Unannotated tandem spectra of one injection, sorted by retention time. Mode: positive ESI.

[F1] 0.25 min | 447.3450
288.9556|100
140.9946|77
431.0198|41
307.1193|39
148.9004|9
402.1013|9
99.1013|9
361.9488|5
400.8866|5
383.3566|3

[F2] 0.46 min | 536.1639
299.0613|100
281.0507|88
149.0447|62
415.0360|44
344.9761|21
167.0551|13
341.0173|13
221.0838|12
359.0286|12
223.0636|8
326.9659|5
128.9530|5
225.0427|5
239.0940|4
355.0651|4

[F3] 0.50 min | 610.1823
355.0693|100
221.0838|32
285.0087|26
299.0611|20
149.0446|16
281.0506|13
400.9836|13
415.0362|11
239.0947|11
418.9937|6
344.9765|5
266.9992|4

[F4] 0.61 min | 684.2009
359.0276|100
341.0166|71
355.0691|52
221.0843|45
149.0446|34
225.0421|31
429.0889|26
285.0091|21
239.0944|18
400.9844|12
281.0504|12
299.0605|11
574.9943|5
587.2342|5
451.2962|5
679.6326|5
569.7012|5
467.4851|5
659.7751|5
329.0608|5
171.0645|4
127.1195|4

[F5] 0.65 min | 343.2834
231.0824|100
325.0688|47
243.0611|41
119.0266|32
240.2159|29
280.2763|26
326.2539|24
297.2238|12
239.1657|10
240.9048|8
203.0458|8
302.8780|7
281.0641|7
295.0589|7
266.9597|6
258.2498|6
289.2028|5
285.9547|5
227.1244|4
284.8413|4
113.1125|4
236.0432|4

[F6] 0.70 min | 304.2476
164.9202|100
218.8638|21
128.9531|17
278.8231|8
304.2461|6

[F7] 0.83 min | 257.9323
241.0986|100
216.8182|44
221.2271|16
184.0739|14
211.1822|11
222.2658|11
240.0936|11
215.0034|11
173.1047|10
214.0739|9
223.1041|9
229.9342|8
130.1143|8
199.1088|8
199.8899|8
120.1378|7
138.0674|7
193.0965|7
175.0901|6
198.1920|5
239.0488|5
146.1544|4

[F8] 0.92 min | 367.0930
308.9594|100
340.0458|41
349.1345|19
323.1502|6
175.0947|5
350.0874|5
233.1885|5
331.2087|4
321.7169|4
322.3941|4

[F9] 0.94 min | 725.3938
351.3848|100
708.4104|74
707.7202|70
694.1637|43
707.1182|42
627.6385|40
606.4532|32
702.8125|20
663.8876|17
640.9177|16
680.7687|15
477.7100|14
333.4051|14
662.9244|14
339.9824|12
637.1110|11
681.6101|11
668.0573|11
652.4275|11
619.0396|11
680.1440|10
648.7278|10

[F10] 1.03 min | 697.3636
323.2931|100
680.3594|91
679.0558|66
652.4516|60
611.7181|34
633.7850|31
653.5153|27
615.8065|26
340.1854|18
599.6687|16
634.8339|16
559.3682|15
674.5766|15
548.2304|14
666.0045|14
581.0176|12
497.4096|11
636.0325|11
673.2893|11
552.6347|11
436.2616|11
638.6909|11

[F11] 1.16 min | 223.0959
164.9575|100
182.8941|10
182.9678|8
128.9536|6
196.9335|5
106.9048|5
164.9203|4
164.9241|4
205.1938|3
205.1210|3
209.0080|3

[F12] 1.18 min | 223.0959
176.9953|100
205.1520|30
206.9913|13
178.9672|8
165.0496|5
167.1389|5
195.1006|4
147.1648|3
163.0355|3

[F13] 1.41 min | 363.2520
247.0842|100
99.0672|32
265.1436|22
344.8960|17
149.0647|14
345.9911|6

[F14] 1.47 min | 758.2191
503.1095|100
281.1045|78
429.0789|64
739.9066|21
740.9006|18
712.9559|15
355.0904|11
673.8586|10
672.8771|9
741.5542|8
341.1023|8
714.5156|8
414.9907|7
573.5911|6
713.6715|6
604.6539|6
698.5957|5
298.9226|5
709.4617|5
697.8269|4
429.9545|4
265.2184|4

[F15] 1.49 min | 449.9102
432.9693|100
427.4638|55
431.9379|51
405.1526|49
387.0817|37
389.9014|31
365.9284|25
415.0685|22
405.9157|18
406.7873|15
333.1995|15
371.2132|15
407.7192|14
364.9463|13
441.0265|13
310.8765|12
309.7590|12
165.1737|12
260.2967|12
142.1306|10
433.9785|10
319.1219|8

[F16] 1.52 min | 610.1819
355.0694|100
221.0839|30
285.0091|27
299.0610|18
149.0446|17
281.0501|13
239.0945|12
400.9838|12
415.0352|10
418.9941|5
344.9780|5
225.0410|3
266.9991|3

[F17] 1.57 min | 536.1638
299.0612|100
281.0506|85
149.0446|62
415.0359|48
344.9756|23
221.0840|15
359.0279|15
223.0629|13
167.0553|11
341.0179|11
239.0953|6
326.9643|6
225.0437|5
147.0655|4

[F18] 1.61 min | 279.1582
205.0719|100
261.0930|28
167.1019|14
149.0791|13
163.1936|4
219.1184|3
262.2976|3

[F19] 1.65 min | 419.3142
275.0468|100
293.0981|53
127.0856|51
400.9694|16
85.1039|13
148.9731|12
356.1728|5
334.9110|5
401.9981|4
333.9618|3
328.8389|3

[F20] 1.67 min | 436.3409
98.9840|100
210.9490|21
128.9533|20
212.9476|14
126.8471|5
102.9997|5
124.0571|5
105.8691|4
405.6750|4
274.8049|4
132.9287|4

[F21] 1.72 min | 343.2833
231.0100|100
325.0105|69
243.0570|59
118.9053|51
240.2415|39
280.2106|29
298.1578|21
326.1446|18
227.2392|9
100.9830|8
203.1081|8
269.1519|8
299.0204|7
308.2006|6
223.0123|6
142.9836|4
198.9323|4
316.8035|4
224.9748|4
216.0124|3
269.9804|3
327.0391|3

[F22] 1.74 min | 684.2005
359.0279|100
341.0169|78
355.0698|67
221.0842|52
149.0447|44
429.0895|39
225.0426|34
239.0951|26
299.0605|17
281.0511|16
285.0091|16
418.9910|8
267.0002|8
475.0058|7
390.0204|7
167.0552|7
231.7555|7
223.0626|6
200.2505|5
278.8494|5

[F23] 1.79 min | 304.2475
164.9201|100
128.9529|28
218.8634|23
278.8258|8
241.1910|6
251.0403|6
238.7409|5

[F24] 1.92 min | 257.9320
241.0589|100
240.1262|59
198.0483|39
239.1685|38
213.0854|35
197.0345|21
211.9790|17
109.0993|16
169.0659|15
216.9758|14
234.7653|14
194.9205|12
229.1268|12
214.8490|12
100.1120|10
157.1721|9
228.2604|9
227.1031|8
139.9964|7
216.0139|7
225.0798|7
146.1602|7

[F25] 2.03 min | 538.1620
521.0633|100
505.0316|40
282.9734|15
519.9782|7
282.0199|6
281.0148|5
475.0295|4

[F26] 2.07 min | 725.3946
351.3106|100
708.2241|99
627.6772|65
707.1246|46
639.9330|30
638.3723|29
706.3915|28
689.9307|23
521.2538|21
333.2523|21
584.8531|19
601.6472|18
705.4218|17
694.2477|17
680.8779|16
662.8240|16
339.9495|14
679.5665|13
603.8328|12
365.2372|11
645.4731|11
681.7661|11

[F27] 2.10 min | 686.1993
431.0588|100
430.0493|65
429.1111|46
357.1215|26
355.0473|17
669.1876|17
341.0380|16
668.5438|15
641.9238|15
667.8513|12
598.6075|10
501.4025|9
356.0917|9
622.8882|9
643.9121|7
447.1473|6
579.1866|6
623.7201|6
601.7618|6
577.9835|6
222.0909|6
613.7654|5

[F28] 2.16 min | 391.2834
279.0295|100
148.8883|98
113.0548|30
260.9803|21
166.9259|18
71.1001|8

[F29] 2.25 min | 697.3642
323.3360|100
680.4443|87
599.3820|65
679.7987|63
654.0176|46
678.8115|43
670.6935|42
612.0987|42
612.9598|29
340.0085|27
666.2619|26
652.5094|24
305.2652|21
593.8645|16
681.4187|16
634.7778|16
666.8878|14
295.1989|13
618.2003|12
523.2775|11
633.8808|9
543.1918|9

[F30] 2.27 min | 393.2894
281.1489|100
150.9824|52
149.9955|50
375.2703|49
148.9825|48
280.2415|44
348.9424|35
262.1194|31
168.0227|23
330.1415|23
357.3061|20
376.1288|16
166.9317|16
154.9813|15
142.0346|13
263.0659|12
336.2994|11
361.9641|11
348.0963|9
333.1316|9
320.6886|8
221.2428|8

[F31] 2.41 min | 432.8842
320.8879|100
322.8751|75
210.9055|13
318.8805|8
208.8991|7

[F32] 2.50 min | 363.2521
247.0291|100
99.0853|31
265.0527|20
149.0167|19
344.9441|15
318.9278|6
345.9273|5

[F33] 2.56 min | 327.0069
250.9871|100
174.8762|13
308.7147|7
267.0321|4
253.2932|4
299.2054|4
271.1529|4
269.1918|3
281.0489|3
310.3502|3

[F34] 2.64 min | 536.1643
299.0611|100
281.0505|87
149.0446|62
415.0355|48
344.9756|22
221.0837|16
359.0271|15
167.0551|14
341.0178|12
223.0631|10
326.9665|7
239.0950|5
503.1030|5
147.0655|4
225.0424|4
355.0722|3

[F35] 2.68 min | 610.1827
355.0695|100
285.0093|31
221.0839|29
149.0448|18
299.0609|17
281.0504|16
400.9849|14
239.0945|13
415.0362|8
418.9937|5
266.9989|4
344.9773|4
167.0547|3

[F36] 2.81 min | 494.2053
393.0852|100
449.1479|61
337.0236|11
335.2648|7
394.0677|7
100.0404|6
266.0626|6
458.4937|5
136.0286|5
148.0807|5

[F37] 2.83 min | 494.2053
449.1136|100
476.3471|18
338.3167|17
431.3349|11
477.3276|7
436.2275|7
459.2038|6
485.5049|4
413.2545|4
226.1487|3
364.3122|3
367.2616|3

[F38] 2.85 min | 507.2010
489.2251|100
462.2846|73
490.1959|32
451.1193|26
444.1166|22
461.5518|20
382.1414|18
498.9034|16
463.3355|14
434.3817|12
498.2515|12
471.4145|11
354.2657|11
257.1815|11
499.5964|10
426.4434|10
415.1389|9
479.3815|9
269.0110|9
449.4712|9
388.3719|8
475.3603|8

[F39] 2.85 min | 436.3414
98.9841|100
210.9500|18
212.9465|13
136.0617|10
169.9868|8
229.0033|8
311.9149|7
379.0328|6
421.1213|5
270.0881|5

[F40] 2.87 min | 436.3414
391.2866|100
418.2456|41
419.2871|34
325.0417|21
373.0347|16
322.7176|16
390.2419|14
323.9139|12
355.2584|12
338.2118|10
229.0273|10
311.8750|9
380.1646|9
392.1992|8
408.2754|7
281.2783|7
374.1233|7
306.1523|7
427.5037|7
311.0190|6
325.9689|6
209.0504|6

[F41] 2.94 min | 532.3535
375.1711|100
431.2336|81
487.2961|30
532.3536|5
319.1087|4

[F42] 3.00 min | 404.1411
386.2615|100
341.1343|76
387.1404|56
359.1291|53
279.0219|34
385.4405|25
344.2492|23
372.2115|19
323.1764|15
268.0830|15
236.1270|14
348.2399|14
301.9365|13
369.2450|13
181.0549|12
169.0726|12
222.0149|11
324.3033|11
294.9419|11
203.1432|10
123.0741|9
269.1212|9

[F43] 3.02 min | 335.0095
317.1319|100
261.1187|31
290.3434|21
198.2337|16
173.0467|12
279.1737|12
318.2673|11
259.1746|10
151.1208|8
191.1217|8
161.1667|7
293.2609|7
136.0673|7
162.9827|7
299.2727|7
167.1298|6
263.1045|6
307.2184|6
189.0536|6
188.0878|5
171.1107|5
201.1131|5

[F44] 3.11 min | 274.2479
142.0696|100
139.0573|73
196.1114|35
201.0453|16
184.1331|9
197.0434|8
201.1581|8
160.1353|7
193.1007|7
165.2015|7
246.2258|7
166.0000|6
91.8878|6
154.8464|6
207.1437|6

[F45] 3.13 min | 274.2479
257.1872|100
256.1436|52
179.0722|36
173.2030|30
150.0656|29
153.9942|22
197.1013|21
238.0604|21
146.1327|9
216.1441|9
141.9572|9
138.1733|8
246.1995|7
242.1286|6
213.9487|5

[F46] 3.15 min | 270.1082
136.0615|100
137.0649|33
270.1089|23
138.0677|11
138.0638|10

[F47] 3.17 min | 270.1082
135.9991|100
136.9953|63
138.1040|26
253.1454|7

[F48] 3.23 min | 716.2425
268.0314|100
699.5625|50
707.9083|20
698.4075|11
575.5782|8
663.7908|7
610.8298|7
517.3406|6
671.3926|5
655.0287|4
563.3063|3
455.2930|3

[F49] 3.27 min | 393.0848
336.9752|100
384.2420|50
375.3662|46
376.3196|40
335.2232|14
347.3105|11
357.2556|9
358.3094|9
329.9939|8
374.2835|8
150.0665|7
343.2986|7
280.1656|7
340.3407|7
333.3546|6
361.2096|6
149.0881|5
207.8288|5
281.0998|4
305.1967|4
191.0491|4
114.1513|4

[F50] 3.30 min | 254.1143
236.1754|100
136.0616|24
222.1099|17
219.1487|10
237.1596|8
222.1593|6
195.1852|5
194.0670|5

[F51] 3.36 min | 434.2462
434.2468|100
186.9952|33
104.9923|32
187.9987|22
105.9957|8
270.0017|3
268.9983|2

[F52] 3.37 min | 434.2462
269.9626|100
268.9538|67
351.9996|16
285.9632|6
351.0787|5

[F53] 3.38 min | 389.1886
268.9169|100
221.1252|38
306.9944|37
308.2036|13
242.8078|10
222.1427|9
370.9924|7
372.0871|6
373.0388|6
241.1250|5
144.8964|5
211.1184|5
224.9538|4

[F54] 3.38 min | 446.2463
446.2462|100
221.1103|37
222.1136|13
130.0318|1

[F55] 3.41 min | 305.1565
287.1328|100
222.9855|76
305.1582|58
272.9781|35
288.1188|19
290.8668|16
205.0469|12
220.8546|10
231.1371|8
274.3322|8
169.0776|7
206.7938|7
140.9204|7
235.1866|6
272.1046|5
260.9485|5
231.9363|4
173.0152|4
136.9139|3

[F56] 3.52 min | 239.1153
133.0659|100
221.0884|60
177.1032|46
195.1601|15
222.1512|10
151.0312|10
208.1104|6
203.1376|5
193.1411|5
162.9890|4
158.9393|3

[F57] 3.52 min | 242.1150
182.9671|100
223.9870|88
111.0646|82
132.8437|78
223.9307|77
109.9902|72
160.0870|71
174.0816|69
120.1251|67

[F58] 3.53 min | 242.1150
224.1410|100
225.1251|72
210.0436|26
197.1423|24
206.1648|18
213.9897|14
200.1278|7
60.0184|6
197.9528|5
114.0594|4
164.0998|3

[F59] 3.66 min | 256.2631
238.1232|100
239.0336|34
220.2264|9
211.1172|8
221.1343|7
150.1204|6
198.1798|6
163.1830|5
224.0531|5
237.1928|4
184.0636|4
200.0652|4
108.0634|3
196.1499|3
210.1380|3
214.0780|3

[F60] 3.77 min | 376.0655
323.0182|100
243.9588|30
229.9796|22
263.1413|6
214.0057|5
221.1095|5
346.9948|5
144.8579|4
155.9823|4
320.6912|4
258.2412|4
162.8706|4
159.8444|4
215.1079|4
93.8997|4
362.3179|4
123.9092|4
267.7494|4

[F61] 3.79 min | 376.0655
359.0240|100
340.9689|48
358.3018|27
290.9770|9
230.1084|7
313.1828|5
331.2523|5
360.0301|5
240.1309|4
332.1159|4
261.1083|3

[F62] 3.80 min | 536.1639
299.0610|100
281.0504|85
149.0445|80
344.9757|32
415.0353|17
167.0551|17
221.0838|14
359.0275|13
225.0421|10
223.0628|9
326.9636|8
341.0167|7
239.0924|6
147.0651|6
221.1104|3

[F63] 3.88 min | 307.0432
174.9418|100
289.2110|39
290.1730|15
153.1189|7
271.1693|5
307.0414|5
263.1387|5
223.9837|5
262.1832|5
206.1682|4
261.1127|4
174.1092|4
249.0440|3
245.1190|3

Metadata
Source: Mus musculus
Mass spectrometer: LTQ Orbitrap Velos
Study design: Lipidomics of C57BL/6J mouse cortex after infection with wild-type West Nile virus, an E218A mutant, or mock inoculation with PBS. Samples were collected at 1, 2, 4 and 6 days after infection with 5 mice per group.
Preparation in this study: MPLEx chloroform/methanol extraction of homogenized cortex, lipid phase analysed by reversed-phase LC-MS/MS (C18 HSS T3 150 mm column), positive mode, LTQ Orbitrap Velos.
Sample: strain: C57BL/6J; treatment: wild-type West Nile virus; material: brain cortex; time: 4 days; method: LC-MS/MS lipidomics, positive mode, C18 150 mm; extract: MPLEx chloroform/methanol, lipid phase
Project: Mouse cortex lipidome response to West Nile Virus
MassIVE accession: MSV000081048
